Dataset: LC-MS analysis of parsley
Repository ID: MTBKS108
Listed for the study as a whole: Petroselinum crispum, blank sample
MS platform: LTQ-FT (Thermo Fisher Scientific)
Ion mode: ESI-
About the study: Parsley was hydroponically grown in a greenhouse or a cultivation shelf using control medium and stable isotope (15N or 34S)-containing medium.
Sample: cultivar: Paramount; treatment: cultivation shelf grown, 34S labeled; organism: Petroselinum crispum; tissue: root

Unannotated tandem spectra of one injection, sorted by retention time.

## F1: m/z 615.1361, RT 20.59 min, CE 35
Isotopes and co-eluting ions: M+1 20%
m/z:
597.1966 486.1637 342.0813 308.1216 306.0973 290.0297 272.1060 254.1208 210.1034 179.0896
I(rel):
21.2 27.0 40.6 100.0 20.3 8.4 31.8 13.5 4.1 3.0

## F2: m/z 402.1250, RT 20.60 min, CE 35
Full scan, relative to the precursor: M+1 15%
m/z:
384.3323 366.2420 330.9921 317.0277 314.1879 284.9979 279.2255 244.2230 202.9881
I(rel):
100.0 8.3 16.1 28.2 22.3 10.1 10.7 10.5 45.7

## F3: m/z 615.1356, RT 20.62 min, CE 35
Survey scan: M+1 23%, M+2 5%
m/z:
597.2881 596.5396 486.2853 342.1473 308.1077 306.1641 290.0834 272.1234 254.1426 210.1521 179.0672
I(rel):
13.3 2.5 28.8 40.0 100.0 14.3 4.6 32.3 11.1 3.9 2.9

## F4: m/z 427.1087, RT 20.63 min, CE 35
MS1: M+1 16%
m/z:
383.1588 341.1080 339.2422
I(rel):
100.0 2.3 2.6

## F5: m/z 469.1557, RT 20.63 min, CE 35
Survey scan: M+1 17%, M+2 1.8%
m/z:
451.2655 447.4500 434.1648 384.0458 382.1429 378.0816 341.1626 339.2701 321.2036 310.2788 308.2008 249.2786 219.2315
I(rel):
4.5 4.2 6.4 3.3 5.6 2.3 50.1 100.0 2.1 2.0 8.0 6.0 8.6

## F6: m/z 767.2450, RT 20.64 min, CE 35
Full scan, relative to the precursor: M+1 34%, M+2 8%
m/z:
667.0391 578.0329 427.0199
I(rel):
26.0 100.0 15.8

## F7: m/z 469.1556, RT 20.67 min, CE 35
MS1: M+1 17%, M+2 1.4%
m/z:
451.9698 451.2083 445.3093 422.9448 384.7976 341.2043 340.1888 339.1804 249.2761 219.1145
I(rel):
7.0 5.0 4.9 9.6 2.5 21.4 6.4 100.0 4.8 2.6

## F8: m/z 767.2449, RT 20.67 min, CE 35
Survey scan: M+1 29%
m/z:
668.9622 637.0787 380.2289
I(rel):
85.2 100.0 25.6

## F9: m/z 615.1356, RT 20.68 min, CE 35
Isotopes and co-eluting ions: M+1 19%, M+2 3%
m/z:
598.2147 597.1657 487.2525 486.1457 343.1468 342.0409 309.1630 308.1238 306.1188 290.2281 273.2425 272.2024 254.0788 210.2093 179.0970
I(rel):
2.9 20.1 5.6 37.3 5.0 45.4 11.7 100.0 12.5 4.0 5.1 40.0 13.6 2.3 3.4

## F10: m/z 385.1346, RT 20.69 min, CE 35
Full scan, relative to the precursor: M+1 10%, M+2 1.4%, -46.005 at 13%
m/z:
339.1917
I(rel):
100.0

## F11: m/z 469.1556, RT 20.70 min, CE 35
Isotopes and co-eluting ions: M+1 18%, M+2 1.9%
m/z:
454.2406 425.9713 425.3465 417.0094 385.0540 341.2455 340.2335 339.2072 249.0231 218.9708
I(rel):
3.6 2.8 3.0 2.4 9.1 36.4 11.3 100.0 2.2 2.9

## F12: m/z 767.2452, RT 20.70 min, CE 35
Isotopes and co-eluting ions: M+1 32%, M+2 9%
m/z:
659.0672 362.8437
I(rel):
100.0 66.7

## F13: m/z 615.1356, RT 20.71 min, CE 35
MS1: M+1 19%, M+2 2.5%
m/z:
598.2661 597.2134 487.1430 486.1495 343.1343 342.0622 309.1503 308.1185 306.2020 290.1760 273.1005 272.1325 254.0972 210.1593 179.1219
I(rel):
5.1 16.8 6.5 40.0 5.0 45.6 9.4 100.0 16.3 5.1 4.5 34.8 11.8 3.1 3.4

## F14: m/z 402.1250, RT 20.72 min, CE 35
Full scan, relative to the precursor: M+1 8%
m/z:
384.1093 358.0175 356.1343 342.0626 330.2672 327.9579 304.3716
I(rel):
100.0 46.3 10.1 19.3 25.0 13.1 31.7

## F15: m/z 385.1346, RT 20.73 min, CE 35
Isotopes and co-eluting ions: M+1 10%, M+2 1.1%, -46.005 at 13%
m/z:
339.2043
I(rel):
100.0

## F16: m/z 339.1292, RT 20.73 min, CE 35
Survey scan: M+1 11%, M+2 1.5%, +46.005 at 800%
m/z:
207.0542 160.9829
I(rel):
100.0 6.4

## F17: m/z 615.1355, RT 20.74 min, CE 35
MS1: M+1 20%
m/z:
598.2292 597.1655 487.2632 486.1625 343.1661 342.0363 309.1168 308.0898 306.1312 290.1263 273.1249 272.1052 254.1400 210.1440 179.0595
I(rel):
5.7 14.4 3.4 36.3 3.7 42.4 13.6 100.0 13.7 5.5 4.4 30.5 11.5 3.0 2.9

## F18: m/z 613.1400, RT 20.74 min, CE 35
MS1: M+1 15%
m/z:
595.1979 576.8527 484.2290 340.1865 308.1951 306.1222 304.1720 290.1704 288.2567 272.2116 254.1846 210.2252 179.0351
I(rel):
42.4 5.3 81.0 87.0 100.0 98.6 15.0 7.7 4.5 68.3 24.0 4.4 7.3

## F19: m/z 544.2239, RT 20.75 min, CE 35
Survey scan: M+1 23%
m/z:
526.1758 509.1241 479.0449 436.3568 413.2028 383.3103 244.2270 223.1117 204.2438
I(rel):
23.1 6.5 12.9 6.9 12.3 15.3 15.9 8.4 100.0

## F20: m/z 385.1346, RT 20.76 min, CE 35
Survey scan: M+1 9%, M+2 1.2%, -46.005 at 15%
m/z:
339.1812
I(rel):
100.0

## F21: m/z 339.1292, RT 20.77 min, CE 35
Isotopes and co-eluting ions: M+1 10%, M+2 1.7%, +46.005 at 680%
m/z:
207.0645 161.0122
I(rel):
100.0 7.1

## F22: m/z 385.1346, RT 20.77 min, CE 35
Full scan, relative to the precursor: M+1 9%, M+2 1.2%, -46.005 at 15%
m/z:
340.1749 339.4319
I(rel):
100.0 15.4

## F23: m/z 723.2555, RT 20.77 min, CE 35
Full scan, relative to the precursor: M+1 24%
m/z:
704.8812 703.3675 674.2564 591.1149 515.1620 383.2148
I(rel):
4.8 52.1 3.8 3.6 2.4 100.0

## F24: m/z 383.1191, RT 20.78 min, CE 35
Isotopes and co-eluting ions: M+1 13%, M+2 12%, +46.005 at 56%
m/z:
365.1989 363.1119 346.8289 341.1821 339.3223 337.0995 323.0112 321.2400 297.0179 265.3242 247.0912 235.0603 221.1245 207.1087 179.1524 175.0190 165.1739 160.9799 156.9960 128.9808 125.0778 114.9025 112.9180
I(rel):
100.0 3.5 5.1 41.7 2.1 13.5 94.9 26.0 3.9 12.6 3.2 3.2 2.2 90.4 2.5 37.4 2.1 22.3 32.1 4.4 2.3 8.0 50.8

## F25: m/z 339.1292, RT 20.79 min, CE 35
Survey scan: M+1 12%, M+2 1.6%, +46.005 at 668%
m/z:
233.0323 207.0715 160.9516 112.9614
I(rel):
2.1 100.0 6.0 2.0

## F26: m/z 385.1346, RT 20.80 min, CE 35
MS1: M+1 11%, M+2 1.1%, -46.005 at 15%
m/z:
340.1814 339.1416
I(rel):
100.0 10.9

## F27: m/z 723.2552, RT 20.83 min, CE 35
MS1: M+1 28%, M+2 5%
m/z:
703.3759 383.1889
I(rel):
23.7 100.0

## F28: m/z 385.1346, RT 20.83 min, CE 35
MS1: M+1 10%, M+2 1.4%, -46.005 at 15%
m/z:
340.1910 339.4494
I(rel):
100.0 15.5

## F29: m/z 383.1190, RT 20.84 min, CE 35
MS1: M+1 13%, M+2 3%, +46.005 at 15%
m/z:
365.2346 347.1855 341.2004 339.1511 336.9087 323.1500 321.2558 265.1794 249.0587 247.1645 207.0870 175.0401 161.0173 157.0154 131.0067 112.9791 111.0513
I(rel):
100.0 11.4 12.2 2.7 3.5 70.4 21.2 5.7 3.4 5.0 87.8 33.4 17.3 24.9 3.6 60.6 2.5

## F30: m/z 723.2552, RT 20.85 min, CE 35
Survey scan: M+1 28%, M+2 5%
m/z:
706.2137 704.5089 703.3638 681.2159 604.0516 534.4476 485.1101 384.3151 383.2364
I(rel):
3.2 25.2 89.8 2.4 11.1 3.9 3.1 9.7 100.0
